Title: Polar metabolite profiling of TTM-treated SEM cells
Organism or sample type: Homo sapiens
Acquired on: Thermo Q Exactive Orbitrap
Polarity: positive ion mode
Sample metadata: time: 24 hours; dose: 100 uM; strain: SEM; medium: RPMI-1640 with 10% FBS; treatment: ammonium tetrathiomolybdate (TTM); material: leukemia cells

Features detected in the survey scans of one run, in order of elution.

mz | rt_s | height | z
272.113 | 172 | 1.1e5 | -
159.077 | 173 | 8.3e5 | -
155.089 | 173 | 7.5e5 | -
234.078 | 173 | 6.4e5 | -
355.064 | 173 | 4.9e5 | -
157.086 | 173 | 4.7e5 | -
181.098 | 173 | 4.5e5 | -
81.017 | 173 | 4.3e5 | -
352.060 | 173 | 4.1e5 | -
155.074 | 173 | 3.3e5 | -
281.114 | 173 | 3.1e5 | -
255.171 | 173 | 2.2e5 | -
253.129 | 173 | 2.2e5 | -
163.087 | 173 | 2.2e5 | -
155.092 | 173 | 1.7e5 | -
228.107 | 173 | 1.7e5 | -
168.077 | 173 | 1.6e5 | -
358.114 | 173 | 1.5e5 | -
377.026 | 173 | 1.4e5 | -
194.045 | 173 | 1.3e5 | -
321.156 | 173 | 1.2e5 | -
242.285 | 173 | 1.2e5 | -
234.207 | 173 | 1.2e5 | -
449.339 | 173 | 1.2e5 | -
541.119 | 173 | 1.2e5 | -
145.043 | 173 | 1.1e5 | -
171.186 | 173 | 1.1e5 | -
496.422 | 173 | 1.0e5 | -
321.108 | 173 | 9.4e4 | -
246.170 | 174 | 6.5e5 | -
120.066 | 174 | 3.8e5 | -
348.327 | 174 | 3.5e5 | -
237.087 | 174 | 3.1e5 | -
224.056 | 174 | 3.0e5 | -
254.066 | 174 | 2.0e5 | -
208.061 | 174 | 2.0e5 | -
200.056 | 174 | 2.0e5 | -
235.119 | 174 | 1.9e5 | -
250.052 | 174 | 1.8e5 | -
222.077 | 174 | 1.8e5 | -
118.123 | 174 | 1.6e5 | -
263.103 | 174 | 1.5e5 | -
205.086 | 174 | 1.5e5 | -
211.072 | 174 | 1.4e5 | -
167.093 | 174 | 1.4e5 | -
181.027 | 174 | 1.2e5 | -
512.417 | 174 | 1.1e5 | -
141.103 | 176 | 5.0e5 | -
210.077 | 176 | 3.3e5 | -
122.072 | 176 | 2.0e5 | -
222.088 | 176 | 1.6e5 | -
142.123 | 176 | 1.2e5 | -
294.109 | 176 | 1.2e5 | -
140.082 | 177 | 4.9e5 | -
242.066 | 177 | 3.2e5 | -
196.109 | 177 | 2.9e5 | -
693.995 | 177 | 1.4e5 | -
124.059 | 177 | 1.4e5 | -
97.040 | 177 | 1.3e5 | -
345.109 | 177 | 1.3e5 | -
181.086 | 177 | 1.1e5 | -
298.140 | 177 | 1.1e5 | -
344.098 | 178 | 2.2e5 | -
154.045 | 178 | 2.2e5 | -
164.071 | 178 | 2.1e5 | -
504.889 | 178 | 1.7e5 | -
112.040 | 178 | 1.7e5 | -
205.098 | 178 | 1.4e5 | -
146.981 | 178 | 1.4e5 | -
188.129 | 178 | 1.1e5 | -
224.092 | 179 | 1.7e5 | -
179.093 | 179 | 1.6e5 | -
114.055 | 179 | 1.6e5 | -
250.083 | 179 | 1.3e5 | -
314.088 | 179 | 1.2e5 | -
164.067 | 181 | 1.2e5 | -
184.109 | 182 | 3.7e5 | -
194.093 | 182 | 3.2e5 | -
256.130 | 182 | 2.6e5 | -
498.881 | 184 | 4.7e5 | -
212.103 | 184 | 4.6e5 | -
202.108 | 184 | 2.9e5 | -
136.087 | 184 | 1.8e5 | -
169.069 | 184 | 1.5e5 | -
118.123 | 184 | 1.3e5 | -
770.569 | 184 | 1.0e5 | -
482.907 | 185 | 7.2e5 | -
505.983 | 185 | 4.4e5 | -
500.877 | 185 | 1.3e5 | -
206.093 | 185 | 1.3e5 | -
772.585 | 185 | 1.1e5 | -
190.098 | 186 | 8.1e5 | -
187.072 | 186 | 7.0e5 | -
195.077 | 186 | 4.2e5 | -
108.045 | 186 | 3.6e5 | -
219.077 | 186 | 1.8e5 | -
518.978 | 186 | 1.5e5 | -
161.071 | 186 | 1.5e5 | -
249.087 | 186 | 1.5e5 | -
248.113 | 186 | 1.3e5 | -
